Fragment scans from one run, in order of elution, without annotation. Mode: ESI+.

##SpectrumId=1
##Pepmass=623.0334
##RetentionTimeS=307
n	mz	Relative
1	125.9925	14
2	269.9376	13
3	289.9431	14
4	331.9536	24
5	351.9602	18
6	393.9711	37
7	413.9778	24
8	415.9719	21
9	455.9878	31
10	475.9940	27
11	477.9896	44
12	540.0062	77
13	558.0164	31
14	623.0322	100
//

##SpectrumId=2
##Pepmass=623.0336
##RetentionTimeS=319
n	mz	Relative
1	269.9383	19
2	289.9443	21
3	331.9547	37
4	351.9612	28
5	353.9558	18
6	393.9707	61
7	413.9782	36
8	415.9739	28
9	455.9878	40
10	475.9948	44
11	477.9904	62
12	540.0069	100
13	558.0184	39
14	623.0319	99
//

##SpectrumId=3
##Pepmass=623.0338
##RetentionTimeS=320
n	mz	Relative
1	289.9430	25
2	290.9276	16
3	331.9540	35
4	351.9611	23
5	353.9552	19
6	393.9714	52
7	413.9772	34
8	415.9723	27
9	455.9880	41
10	475.9930	39
11	477.9911	54
12	540.0062	100
13	558.0163	36
14	623.0319	100
//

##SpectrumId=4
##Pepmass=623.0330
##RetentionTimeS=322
n	mz	Relative
1	125.9915	13
2	287.9486	12
3	289.9442	15
4	331.9550	20
5	351.9621	16
6	393.9723	37
7	413.9775	24
8	415.9731	23
9	455.9880	26
10	475.9944	34
11	477.9899	36
12	540.0068	77
13	558.0171	28
14	623.0322	100
//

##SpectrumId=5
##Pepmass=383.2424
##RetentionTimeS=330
n	mz	Relative
1	181.1339	17
2	183.1477	5
3	203.1162	100
4	204.1185	12
5	221.1278	13
//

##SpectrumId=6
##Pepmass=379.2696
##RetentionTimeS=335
n	mz	Relative
1	181.1336	39
2	184.1686	7
3	199.1445	100
4	200.1479	17
5	203.1135	5
6	218.1174	6
7	299.1757	6
//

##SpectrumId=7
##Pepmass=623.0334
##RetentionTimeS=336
n	mz	Relative
1	265.0860	26
2	269.9378	22
3	283.0971	32
4	289.9437	24
5	331.9548	37
6	393.9713	52
7	413.9756	31
8	415.9722	30
9	455.9880	33
10	475.9945	49
11	477.9905	63
12	540.0065	100
13	558.0173	34
14	623.0313	93
//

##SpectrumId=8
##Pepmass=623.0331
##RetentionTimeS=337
n	mz	Relative
1	269.9362	13
2	283.0965	15
3	289.9432	15
4	331.9547	19
5	351.9605	19
6	393.9704	45
7	413.9780	21
8	415.9747	20
9	455.9870	26
10	475.9937	31
11	477.9886	42
12	540.0080	75
13	558.0153	31
14	623.0316	100
//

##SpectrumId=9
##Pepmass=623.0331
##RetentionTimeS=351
n	mz	Relative
1	289.9440	16
2	290.9281	11
3	291.9387	11
4	331.9537	22
5	351.9607	15
6	393.9702	35
7	413.9767	20
8	415.9724	21
9	455.9871	28
10	475.9937	33
11	477.9906	40
12	540.0063	71
13	558.0172	28
14	623.0306	100
//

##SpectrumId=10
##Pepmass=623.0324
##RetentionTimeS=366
n	mz	Relative
1	269.9371	12
2	289.9444	20
3	331.9547	28
4	351.9603	15
5	393.9709	39
6	413.9775	23
7	415.9729	20
8	455.9870	29
9	475.9937	34
10	477.9901	39
11	540.0059	80
12	541.0110	13
13	558.0176	26
14	623.0320	100
//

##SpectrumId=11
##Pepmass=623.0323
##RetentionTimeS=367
n	mz	Relative
1	125.9915	16
2	269.9367	17
3	289.9429	20
4	331.9542	34
5	351.9613	21
6	393.9721	50
7	413.9777	27
8	415.9729	25
9	455.9877	31
10	475.9930	40
11	477.9897	47
12	540.0060	90
13	558.0178	31
14	623.0311	100
//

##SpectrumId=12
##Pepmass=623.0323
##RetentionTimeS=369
n	mz	Relative
1	269.9371	12
2	289.9447	16
3	331.9542	23
4	351.9601	19
5	393.9710	33
6	413.9787	23
7	415.9717	22
8	455.9877	28
9	475.9935	29
10	477.9902	41
11	540.0070	73
12	541.0109	11
13	558.0181	33
14	623.0317	100
//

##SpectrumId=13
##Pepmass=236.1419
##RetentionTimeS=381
n	mz	Relative
1	74.0602	4
2	96.0210	7
3	123.1165	5
4	124.1125	5
5	136.0524	52
6	138.0494	14
7	142.1229	100
8	143.1257	9
9	236.1417	61
//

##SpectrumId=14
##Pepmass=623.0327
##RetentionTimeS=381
n	mz	Relative
1	125.9919	13
2	289.9447	18
3	291.9384	15
4	331.9545	20
5	351.9605	20
6	393.9712	42
7	413.9774	31
8	415.9728	24
9	455.9861	35
10	475.9934	29
11	477.9905	48
12	540.0072	92
13	558.0192	31
14	623.0320	100
//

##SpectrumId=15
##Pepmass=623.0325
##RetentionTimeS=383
n	mz	Relative
1	269.9370	13
2	331.9535	23
3	351.9591	17
4	353.9555	11
5	393.9705	37
6	413.9774	20
7	415.9737	21
8	455.9889	27
9	475.9940	30
10	477.9903	44
11	540.0057	82
12	541.0085	12
13	558.0164	33
14	623.0322	100
//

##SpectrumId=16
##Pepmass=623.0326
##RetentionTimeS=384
n	mz	Relative
1	289.9423	13
2	290.9276	10
3	331.9550	27
4	351.9611	17
5	393.9714	41
6	413.9773	24
7	415.9730	18
8	455.9877	26
9	475.9942	29
10	477.9896	45
11	540.0070	69
12	541.0087	12
13	558.0167	27
14	623.0322	100
//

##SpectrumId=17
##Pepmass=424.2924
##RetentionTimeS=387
n	mz	Relative
1	84.0439	4
2	127.0997	6
3	181.1338	100
4	182.1365	10
5	214.1674	21
//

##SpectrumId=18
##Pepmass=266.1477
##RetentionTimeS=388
n	mz	Relative
1	106.0264	100
2	107.0326	10
3	110.0576	5
4	149.0813	72
5	150.0854	9
6	181.0713	49
7	193.0951	73
8	194.0963	6
9	236.1502	40
10	266.1482	31
//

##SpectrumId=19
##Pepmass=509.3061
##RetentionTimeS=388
n	mz	Relative
1	106.0264	44
2	110.0582	6
3	149.0817	20
4	181.0715	18
5	193.0950	29
6	236.1502	17
7	266.1482	100
8	267.1518	12
//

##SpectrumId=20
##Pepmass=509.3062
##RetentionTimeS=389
n	mz	Relative
1	106.0263	42
2	107.0322	5
3	110.0579	5
4	149.0813	16
5	181.0714	13
6	193.0948	27
7	236.1504	14
8	266.1476	100
9	267.1511	11
//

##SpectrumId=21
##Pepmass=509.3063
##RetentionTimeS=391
n	mz	Relative
1	106.0263	40
2	110.0572	5
3	149.0812	18
4	181.0711	13
5	193.0947	26
6	236.1497	16
7	266.1473	100
8	267.1511	14
//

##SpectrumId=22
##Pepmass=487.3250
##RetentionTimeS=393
n	mz	Relative
1	84.0439	25
2	97.0647	6
3	112.0757	6
4	127.0990	41
5	197.1645	10
6	214.1679	100
7	215.1720	12
//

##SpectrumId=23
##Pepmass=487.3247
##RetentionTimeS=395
n	mz	Relative
1	84.0445	25
2	97.0647	5
3	112.0754	7
4	127.0990	35
5	197.1651	11
6	214.1673	100
7	215.1712	10
8	216.1824	5
9	244.1660	5
//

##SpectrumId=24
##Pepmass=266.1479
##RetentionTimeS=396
n	mz	Relative
1	95.0339	12
2	106.0262	100
3	107.0316	11
4	110.0571	13
5	122.0573	20
6	149.0811	68
7	151.0965	55
8	181.0715	49
9	183.0872	24
10	193.0947	69
11	195.1105	51
12	236.1498	43
13	238.1661	28
14	266.1482	28
//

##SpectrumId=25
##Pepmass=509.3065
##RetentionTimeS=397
n	mz	Relative
1	106.0261	43
2	107.0317	5
3	110.0574	6
4	149.0812	18
5	151.0968	7
6	181.0710	13
7	193.0947	26
8	195.1100	11
9	236.1497	16
10	238.1654	5
11	266.1477	100
12	267.1510	10
13	268.1633	28
//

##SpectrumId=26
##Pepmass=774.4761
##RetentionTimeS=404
n	mz	Relative
1	284.1285	30
2	302.1391	40
3	320.1497	33
4	356.1743	6
5	369.1804	11
6	371.1963	7
7	383.1985	15
8	412.2355	6
9	456.2498	46
10	457.2537	11
11	499.3036	32
12	500.3074	7
13	529.3015	100
14	530.3044	27
//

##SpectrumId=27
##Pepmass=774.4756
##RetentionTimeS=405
n	mz	Relative
1	284.1278	32
2	302.1389	39
3	320.1499	31
4	356.1736	7
5	369.1815	9
6	371.1964	8
7	383.1972	18
8	412.2360	7
9	456.2490	52
10	457.2531	11
11	499.3041	36
12	500.3085	7
13	529.3011	100
14	530.3044	29
//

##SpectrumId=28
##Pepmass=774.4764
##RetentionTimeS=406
n	mz	Relative
1	284.1284	31
2	302.1386	40
3	320.1493	30
4	356.1723	8
5	369.1819	9
6	371.1956	8
7	383.1970	18
8	412.2365	6
9	456.2495	48
10	457.2527	11
11	499.3041	32
12	500.3075	9
13	529.3014	100
14	530.3044	29
//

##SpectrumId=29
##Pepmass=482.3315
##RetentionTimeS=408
n	mz	Relative
1	95.0339	9
2	108.0416	5
3	122.0579	18
4	151.0960	18
5	183.0858	10
6	195.1099	24
7	237.1576	100
8	238.1635	33
9	268.1632	92
10	269.1658	10
//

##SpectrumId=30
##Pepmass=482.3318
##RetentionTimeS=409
n	mz	Relative
1	95.0339	12
2	108.0418	7
3	110.0576	4
4	122.0576	13
5	151.0968	25
6	183.0868	8
7	195.1110	28
8	237.1575	100
9	238.1641	24
10	268.1633	93
11	269.1664	12
//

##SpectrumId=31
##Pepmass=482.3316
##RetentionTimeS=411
n	mz	Relative
1	95.0338	9
2	108.0414	6
3	110.0580	4
4	122.0581	14
5	151.0976	21
6	183.0874	10
7	195.1105	33
8	237.1576	100
9	238.1643	26
10	268.1634	91
11	269.1663	8
//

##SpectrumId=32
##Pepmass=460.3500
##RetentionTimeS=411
n	mz	Relative
1	82.0650	5
2	83.0731	9
3	99.0917	62
4	100.0758	5
5	117.1023	5
6	155.1174	9
7	179.1541	7
8	197.1651	17
9	198.1726	29
10	213.1612	5
11	215.1760	100
12	216.1812	17
//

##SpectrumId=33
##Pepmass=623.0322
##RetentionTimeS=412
n	mz	Relative
1	125.9912	12
2	269.9386	12
3	289.9441	14
4	331.9529	25
5	351.9617	16
6	393.9698	34
7	413.9768	20
8	415.9717	18
9	455.9863	24
10	475.9932	24
11	477.9901	37
12	540.0069	80
13	558.0178	32
14	623.0324	100
//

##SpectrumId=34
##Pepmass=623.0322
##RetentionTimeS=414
n	mz	Relative
1	125.9919	14
2	289.9425	18
3	290.9278	12
4	331.9539	28
5	351.9597	15
6	393.9703	35
7	413.9766	23
8	415.9736	22
9	455.9883	27
10	475.9940	32
11	477.9900	44
12	540.0069	77
13	558.0179	25
14	623.0325	100
//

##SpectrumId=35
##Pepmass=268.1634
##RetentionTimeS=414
n	mz	Relative
1	95.0339	21
2	108.0420	13
3	110.0575	13
4	122.0573	39
5	151.0968	100
6	152.1013	9
7	166.0841	8
8	183.0864	49
9	184.0892	5
10	195.1106	87
11	196.1132	8
12	238.1658	50
13	239.1684	5
14	268.1631	40
//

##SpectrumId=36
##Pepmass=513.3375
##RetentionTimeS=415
n	mz	Relative
1	95.0338	10
2	108.0421	6
3	122.0576	13
4	151.0968	24
5	183.0868	12
6	195.1104	32
7	238.1654	15
8	268.1633	100
9	269.1664	13
//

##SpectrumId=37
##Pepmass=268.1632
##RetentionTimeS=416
n	mz	Relative
1	95.0344	23
2	108.0418	12
3	110.0577	11
4	122.0574	41
5	151.0967	100
6	152.1006	10
7	182.0806	6
8	183.0865	56
9	184.0880	5
10	195.1105	87
11	196.1134	12
12	238.1654	56
13	239.1691	9
14	268.1634	39
//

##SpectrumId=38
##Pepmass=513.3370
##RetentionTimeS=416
n	mz	Relative
1	95.0341	8
2	108.0420	5
3	110.0577	4
4	122.0577	14
5	151.0969	26
6	183.0878	14
7	195.1103	31
8	238.1660	13
9	268.1632	100
10	269.1662	14
//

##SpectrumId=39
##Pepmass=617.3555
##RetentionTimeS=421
n	mz	Relative
1	198.0675	19
2	216.0785	18
3	217.0860	11
4	234.0884	10
5	327.1422	27
6	328.1582	85
7	329.1628	11
8	346.1657	89
9	347.1685	12
10	364.1756	18
11	540.0057	10
12	587.3561	100
13	588.3602	35
14	617.3520	34
//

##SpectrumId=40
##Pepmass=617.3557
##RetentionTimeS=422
n	mz	Relative
1	198.0669	15
2	216.0788	16
3	230.0585	10
4	298.1606	11
5	327.1428	29
6	328.1585	77
7	329.1634	12
8	346.1657	66
9	347.1710	11
10	364.1766	16
11	544.3019	10
12	587.3557	100
13	588.3587	28
14	617.3512	29
//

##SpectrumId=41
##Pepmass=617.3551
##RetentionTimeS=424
n	mz	Relative
1	198.0673	16
2	199.0760	9
3	216.0778	18
4	230.0580	9
5	298.1596	10
6	316.1680	9
7	327.1430	33
8	328.1587	65
9	346.1658	71
10	364.1767	16
11	540.0058	10
12	587.3562	100
13	588.3596	27
14	617.3520	42
//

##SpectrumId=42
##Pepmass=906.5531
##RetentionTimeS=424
n	mz	Relative
1	328.1551	16
2	346.1651	27
3	364.1758	6
4	367.1898	8
5	429.2035	9
6	500.2887	5
7	532.2793	6
8	544.3031	36
9	545.3090	9
10	587.3568	28
11	588.3632	7
12	617.3541	100
13	618.3578	29
14	619.3587	7
//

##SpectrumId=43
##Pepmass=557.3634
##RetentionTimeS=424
n	mz	Relative
1	95.0346	7
2	124.0372	35
3	125.0431	6
4	138.0525	7
5	166.0845	8
6	195.1231	36
7	227.1133	39
8	239.1373	47
9	240.1422	5
10	268.1633	9
11	282.1918	14
12	312.1897	100
13	313.1923	13
//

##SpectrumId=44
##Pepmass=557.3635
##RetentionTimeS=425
n	mz	Relative
1	95.0340	6
2	124.0370	32
3	125.0432	5
4	138.0526	9
5	166.0843	5
6	195.1230	33
7	196.1260	5
8	227.1132	32
9	239.1373	41
10	240.1417	5
11	268.1629	9
12	282.1925	11
13	312.1901	100
14	313.1936	17
//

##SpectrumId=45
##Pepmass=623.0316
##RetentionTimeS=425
n	mz	Relative
1	269.9371	13
2	289.9443	14
3	331.9546	24
4	334.1723	30
5	351.9609	17
6	393.9704	39
7	413.9769	23
8	415.9732	25
9	455.9888	23
10	475.9937	31
11	477.9901	47
12	540.0068	77
13	558.0169	31
14	623.0326	100
//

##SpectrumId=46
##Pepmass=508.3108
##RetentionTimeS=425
n	mz	Relative
1	124.0374	6
2	195.1231	5
3	219.1107	100
4	220.1144	12
5	227.1148	6
6	239.1364	8
7	312.1896	20
//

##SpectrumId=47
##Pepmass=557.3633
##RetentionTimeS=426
n	mz	Relative
1	95.0343	7
2	124.0369	36
3	125.0431	5
4	138.0533	8
5	166.0840	8
6	195.1228	31
7	227.1137	32
8	239.1369	40
9	268.1637	9
10	282.1928	13
11	312.1897	100
12	313.1933	13
//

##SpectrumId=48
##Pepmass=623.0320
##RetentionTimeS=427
n	mz	Relative
1	125.9917	15
2	289.9444	15
3	331.9534	22
4	334.1714	23
5	351.9600	20
6	393.9721	47
7	413.9771	26
8	415.9749	21
9	455.9865	27
10	475.9955	30
11	477.9900	45
12	540.0071	80
13	558.0172	32
14	623.0318	100
//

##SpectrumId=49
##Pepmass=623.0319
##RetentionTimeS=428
n	mz	Relative
1	269.9374	15
2	289.9433	16
3	331.9532	28
4	334.1701	15
5	351.9607	18
6	393.9712	40
7	413.9760	27
8	415.9717	20
9	455.9882	29
10	475.9934	24
11	477.9891	44
12	540.0071	78
13	558.0168	27
14	623.0323	100
//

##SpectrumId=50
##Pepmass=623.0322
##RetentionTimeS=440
n	mz	Relative
1	125.9916	13
2	289.9433	19
3	290.9282	11
4	331.9537	20
5	351.9617	18
6	393.9712	38
7	413.9769	24
8	415.9738	20
9	455.9875	27
10	475.9935	28
11	477.9904	44
12	540.0064	75
13	558.0169	27
14	623.0315	100
//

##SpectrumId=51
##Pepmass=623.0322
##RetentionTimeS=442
n	mz	Relative
1	125.9915	11
2	289.9460	15
3	331.9536	25
4	351.9606	13
5	393.9708	42
6	413.9767	29
7	415.9720	18
8	455.9869	28
9	475.9952	28
10	477.9887	47
11	540.0061	82
12	541.0095	11
13	558.0169	31
14	623.0323	100
//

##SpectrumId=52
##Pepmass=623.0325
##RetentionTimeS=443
n	mz	Relative
1	125.9918	12
2	289.9434	17
3	290.9274	11
4	331.9535	26
5	351.9607	16
6	393.9710	40
7	413.9772	23
8	415.9720	20
9	455.9875	28
10	475.9949	28
11	477.9906	45
12	540.0066	77
13	558.0171	29
14	623.0319	100
//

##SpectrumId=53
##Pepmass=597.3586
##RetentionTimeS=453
n	mz	Relative
1	137.0448	43
2	150.0526	14
3	151.0603	9
4	193.1073	33
5	225.0977	35
6	237.1213	45
7	238.1254	4
8	280.1757	13
9	310.1738	100
10	311.1774	16
11	312.1888	9
//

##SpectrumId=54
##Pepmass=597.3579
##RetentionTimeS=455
n	mz	Relative
1	137.0446	47
2	150.0530	13
3	151.0600	8
4	193.1075	31
5	225.0977	36
6	237.1210	45
7	238.1244	6
8	280.1764	11
9	310.1741	100
10	311.1781	16
11	312.1889	7
//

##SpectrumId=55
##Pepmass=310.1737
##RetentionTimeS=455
n	mz	Relative
1	95.0336	15
2	137.0447	100
3	138.0492	7
4	150.0528	41
5	151.0602	17
6	193.1071	80
7	194.1104	8
8	195.1221	7
9	225.0975	75
10	226.1001	8
11	237.1210	79
12	238.1227	9
13	280.1761	25
14	310.1746	25
//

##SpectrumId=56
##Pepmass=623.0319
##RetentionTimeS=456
n	mz	Relative
1	125.9913	12
2	289.9431	16
3	291.9388	11
4	331.9548	28
5	351.9604	20
6	393.9707	39
7	413.9783	23
8	415.9738	24
9	455.9875	27
10	475.9948	30
11	477.9888	44
12	540.0059	87
13	558.0179	32
14	623.0323	100
//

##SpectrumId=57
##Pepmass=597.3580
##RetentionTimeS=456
n	mz	Relative
1	137.0447	44
2	150.0523	9
3	151.0602	7
4	193.1073	28
5	225.0974	40
6	237.1214	42
7	238.1253	4
8	280.1757	13
9	310.1744	100
10	311.1776	13
11	312.1891	8
//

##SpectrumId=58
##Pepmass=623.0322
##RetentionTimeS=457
n	mz	Relative
1	269.9381	13
2	289.9432	19
3	311.9479	11
4	331.9547	32
5	351.9615	21
6	393.9718	45
7	413.9776	26
8	415.9728	23
9	455.9869	25
10	475.9947	32
11	477.9897	44
12	540.0062	84
13	558.0180	35
14	623.0313	100
//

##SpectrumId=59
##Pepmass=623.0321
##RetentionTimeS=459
n	mz	Relative
1	269.9373	12
2	289.9434	16
3	331.9538	20
4	351.9608	18
5	393.9708	39
6	413.9771	25
7	415.9721	18
8	455.9875	25
9	475.9931	34
10	477.9902	46
11	540.0069	81
12	541.0084	12
13	558.0168	29
14	623.0312	100
//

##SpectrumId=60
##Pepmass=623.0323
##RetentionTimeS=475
n	mz	Relative
1	125.9914	10
2	289.9435	14
3	290.9278	12
4	331.9538	28
5	351.9596	16
6	393.9717	37
7	413.9765	22
8	415.9739	20
9	455.9869	26
10	475.9936	29
11	477.9902	38
12	540.0072	74
13	558.0164	26
14	623.0314	100
//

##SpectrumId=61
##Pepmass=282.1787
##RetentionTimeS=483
n	mz	Relative
1	95.0340	24
2	108.0418	22
3	110.0577	14
4	119.0490	7
5	122.0577	27
6	165.1125	100
7	166.1163	10
8	180.1000	7
9	197.1022	50
10	209.1263	86
11	210.1291	7
12	220.1666	5
13	252.1804	42
14	282.1790	40
//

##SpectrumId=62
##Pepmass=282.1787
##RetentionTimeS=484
n	mz	Relative
1	95.0341	29
2	108.0416	29
3	110.0576	10
4	119.0489	7
5	122.0574	34
6	165.1125	100
7	166.1174	15
8	180.0992	6
9	197.1025	60
10	209.1258	94
11	210.1299	9
12	220.1668	7
13	252.1810	47
14	282.1797	42
//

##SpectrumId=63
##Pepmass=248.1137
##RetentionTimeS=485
n	mz	Relative
1	73.0647	4
2	84.0803	7
3	99.0266	5
4	101.0423	6
5	132.0836	5
6	134.0634	5
7	140.0523	8
8	154.1226	15
9	168.0840	5
10	182.0996	12
11	200.1112	13
12	248.1135	100
//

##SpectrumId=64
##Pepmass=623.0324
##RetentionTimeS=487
n	mz	Relative
1	269.9380	13
2	287.9491	14
3	289.9438	17
4	331.9540	23
5	351.9612	15
6	393.9705	46
7	413.9767	26
8	415.9724	24
9	455.9883	29
10	475.9931	27
11	477.9903	44
12	540.0062	74
13	558.0168	31
14	623.0313	100
//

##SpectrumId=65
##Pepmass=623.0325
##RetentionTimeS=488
n	mz	Relative
1	125.9916	10
2	269.9389	10
3	289.9452	11
4	331.9530	22
5	351.9605	15
6	393.9718	35
7	413.9763	23
8	415.9722	21
9	455.9896	22
10	475.9937	27
11	477.9886	39
12	540.0060	69
13	558.0175	25
14	623.0309	100
//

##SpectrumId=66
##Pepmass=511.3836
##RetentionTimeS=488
n	mz	Relative
1	165.1118	5
2	252.1934	100
3	253.1969	14
4	282.1794	14
//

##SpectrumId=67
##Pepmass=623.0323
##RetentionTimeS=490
n	mz	Relative
1	125.9921	9
2	269.9380	11
3	289.9445	17
4	331.9536	28
5	351.9616	18
6	393.9710	43
7	413.9771	24
8	415.9724	19
9	455.9892	26
10	475.9939	28
11	477.9906	42
12	540.0046	73
13	558.0169	23
14	623.0311	100
//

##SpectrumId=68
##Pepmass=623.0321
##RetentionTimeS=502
n	mz	Relative
1	125.9916	14
2	289.9434	16
3	331.9543	23
4	333.9506	13
5	351.9596	19
6	393.9706	44
7	413.9776	27
8	415.9737	25
9	455.9892	31
10	475.9945	30
11	477.9892	42
12	540.0062	79
13	558.0181	32
14	623.0327	100
//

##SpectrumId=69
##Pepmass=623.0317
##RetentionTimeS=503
n	mz	Relative
1	289.9442	13
2	331.9552	20
3	351.9601	10
4	353.9581	8
5	373.9655	9
6	393.9713	30
7	413.9781	20
8	415.9735	16
9	455.9879	22
10	475.9958	25
11	477.9902	32
12	540.0070	62
13	558.0166	19
14	623.0328	100
//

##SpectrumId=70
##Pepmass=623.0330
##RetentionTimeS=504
n	mz	Relative
1	125.9913	12
2	289.9444	20
3	290.9274	11
4	331.9539	32
5	351.9605	20
6	393.9698	47
7	413.9773	28
8	415.9709	24
9	455.9861	29
10	475.9935	36
11	477.9901	46
12	540.0061	80
13	558.0165	29
14	623.0319	100
//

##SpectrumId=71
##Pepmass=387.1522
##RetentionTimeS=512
n	mz	Relative
1	136.0993	13
2	151.1110	14
3	162.1030	9
4	164.1251	9
5	178.1341	14
6	190.1336	11
7	204.1501	18
8	205.1568	16
9	206.1652	75
10	207.1693	13
11	265.1293	8
12	293.1611	13
13	308.1851	6
14	387.1516	100
//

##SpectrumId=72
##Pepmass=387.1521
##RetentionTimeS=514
n	mz	Relative
1	136.0987	13
2	151.1107	14
3	162.1025	9
4	164.1261	12
5	178.1343	17
6	190.1340	9
7	204.1495	19
8	205.1568	15
9	206.1656	79
10	207.1697	15
11	265.1306	7
12	293.1616	11
13	308.1855	9
14	387.1524	100
//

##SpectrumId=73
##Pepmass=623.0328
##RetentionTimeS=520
n	mz	Relative
1	125.9912	14
2	269.9366	13
3	289.9421	19
4	331.9534	23
5	351.9609	24
6	393.9702	43
7	413.9765	25
8	415.9725	24
9	455.9870	29
10	475.9941	34
11	477.9898	50
12	540.0057	97
13	558.0175	28
14	623.0317	100
//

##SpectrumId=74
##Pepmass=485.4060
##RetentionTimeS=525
n	mz	Relative
1	83.0727	9
2	99.0913	70
3	100.0754	5
4	100.0961	6
5	117.1021	5
6	127.1115	5
7	183.1490	8
8	207.1857	7
9	225.1960	25
10	226.2032	32
11	227.2067	5
12	243.2064	100
13	244.2096	15
//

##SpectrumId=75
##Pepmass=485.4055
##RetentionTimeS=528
n	mz	Relative
1	83.0725	9
2	99.0914	66
3	100.0755	4
4	100.0963	6
5	117.1020	5
6	127.1116	5
7	183.1491	8
8	207.1856	7
9	225.1960	25
10	226.2033	33
11	227.2068	5
12	243.2065	100
13	244.2099	15
//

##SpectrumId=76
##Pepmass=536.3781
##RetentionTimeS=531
n	mz	Relative
1	106.0260	26
2	120.0423	4
3	134.0574	21
4	177.1121	13
5	209.1028	13
6	221.1261	36
7	264.1816	11
8	265.1889	65
9	266.1923	9
10	294.1791	100
11	295.1828	13
//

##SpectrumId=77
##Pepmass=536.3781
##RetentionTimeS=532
n	mz	Relative
1	106.0263	27
2	134.0575	21
3	177.1125	14
4	209.1023	11
5	221.1264	30
6	264.1812	11
7	265.1888	66
8	266.1923	11
9	294.1790	100
10	295.1826	12
//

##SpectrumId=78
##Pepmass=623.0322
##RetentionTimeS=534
n	mz	Relative
1	269.9370	12
2	289.9418	14
3	331.9544	26
4	351.9620	15
5	393.9720	43
6	413.9785	25
7	415.9734	21
8	455.9886	25
9	475.9949	34
10	477.9888	46
11	540.0063	80
12	541.0093	13
13	558.0182	36
14	623.0322	100
//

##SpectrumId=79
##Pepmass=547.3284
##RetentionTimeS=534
n	mz	Relative
1	127.1113	13
2	149.9974	100
3	151.9958	32
4	159.9931	45
5	161.9912	12
6	206.0609	23
7	218.0602	16
8	224.0713	12
9	236.0711	22
10	305.1281	62
11	307.1270	16
12	323.1398	48
13	325.1367	12
14	547.3275	71
//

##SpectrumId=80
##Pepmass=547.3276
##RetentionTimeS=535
n	mz	Relative
1	127.1118	9
2	149.9975	100
3	151.9956	30
4	159.9931	44
5	161.9916	12
6	206.0601	28
7	218.0605	21
8	224.0720	14
9	236.0710	32
10	305.1291	61
11	307.1277	23
12	323.1397	55
13	325.1371	15
14	547.3272	77
//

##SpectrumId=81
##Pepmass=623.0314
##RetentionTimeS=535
n	mz	Relative
1	289.9431	16
2	291.9421	10
3	331.9531	20
4	351.9593	16
5	393.9707	42
6	413.9786	22
7	415.9716	19
8	455.9883	26
9	457.9867	10
10	475.9940	28
11	477.9892	37
12	540.0063	77
13	558.0163	17
14	623.0312	100
//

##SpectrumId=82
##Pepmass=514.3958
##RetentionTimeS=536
n	mz	Relative
1	83.0727	9
2	99.0916	58
3	100.0756	5
4	100.0962	5
5	117.1021	4
6	127.1115	6
7	155.1305	6
8	183.1494	7
9	207.1856	7
10	225.1962	24
11	226.2038	32
12	242.1990	14
13	243.2068	100
14	244.2100	14
//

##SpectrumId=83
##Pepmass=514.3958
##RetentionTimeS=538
n	mz	Relative
1	83.0727	7
2	99.0914	54
3	100.0963	5
4	127.1115	5
5	155.1303	5
6	183.1490	7
7	207.1856	6
8	225.1963	24
9	226.2035	29
10	242.1989	14
11	243.2067	100
12	244.2098	14
//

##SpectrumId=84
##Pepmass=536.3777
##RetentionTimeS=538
n	mz	Relative
1	106.0260	35
2	110.0573	4
3	177.1121	14
4	209.1021	13
5	221.1262	25
6	264.1811	10
7	265.1887	69
8	266.1924	9
9	294.1788	100
10	295.1817	14
//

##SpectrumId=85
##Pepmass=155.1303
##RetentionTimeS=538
n	mz	Relative
1	81.0332	20
2	84.0440	4
3	84.0806	7
4	112.0755	100
5	113.0802	9
6	126.0912	16
7	155.1299	5
//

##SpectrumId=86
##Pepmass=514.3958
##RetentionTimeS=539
n	mz	Relative
1	83.0726	7
2	99.0914	56
3	100.0755	4
4	100.0962	5
5	127.1116	5
6	155.1303	6
7	183.1492	7
8	207.1856	6
9	225.1961	24
10	226.2036	29
11	242.1988	14
12	243.2066	100
13	244.2099	14
//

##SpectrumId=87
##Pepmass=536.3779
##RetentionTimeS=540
n	mz	Relative
1	106.0262	41
2	110.0579	5
3	177.1127	15
4	209.1029	16
5	221.1264	28
6	264.1813	11
7	265.1887	75
8	266.1925	11
9	294.1789	100
10	295.1817	13
//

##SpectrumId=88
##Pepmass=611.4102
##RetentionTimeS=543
n	mz	Relative
1	95.0343	7
2	106.0263	9
3	124.0368	44
4	138.0520	9
5	166.0846	5
6	221.1260	6
7	223.1540	30
8	255.1443	34
9	267.1680	44
10	268.1710	7
11	294.1796	18
12	310.2232	9
13	340.2204	100
14	341.2238	16
//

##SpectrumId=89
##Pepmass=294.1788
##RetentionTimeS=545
n	mz	Relative
1	106.0261	100
2	107.0313	8
3	110.0578	9
4	120.0420	6
5	134.0571	6
6	177.1120	70
7	178.1158	10
8	209.1024	52
9	221.1257	60
10	222.1311	7
11	223.1432	6
12	232.1668	7
13	264.1807	36
14	294.1790	37
//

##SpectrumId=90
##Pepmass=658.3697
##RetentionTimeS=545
n	mz	Relative
1	84.0444	5
2	105.0696	100
3	106.0732	6
4	111.0439	5
5	121.0647	44
6	129.0545	9
7	147.0652	8
8	155.1303	12
9	242.1992	29
10	267.1233	13
11	272.1964	5
12	340.2209	11
13	387.1801	36
14	388.1844	6
//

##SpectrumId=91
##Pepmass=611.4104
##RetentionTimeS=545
n	mz	Relative
1	95.0341	7
2	106.0259	6
3	124.0370	41
4	138.0525	9
5	166.0835	5
6	223.1544	30
7	255.1443	31
8	267.1680	40
9	268.1711	5
10	294.1788	11
11	296.1951	5
12	310.2231	9
13	340.2206	100
14	341.2243	13
//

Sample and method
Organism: Burkholderia cenocepacia
Instrument: impact II
Genotype: wild type
Extract: ethyl acetate
Medium: M9 minimal medium
Method: positive mode, impact II
Strain: K56-2
Study: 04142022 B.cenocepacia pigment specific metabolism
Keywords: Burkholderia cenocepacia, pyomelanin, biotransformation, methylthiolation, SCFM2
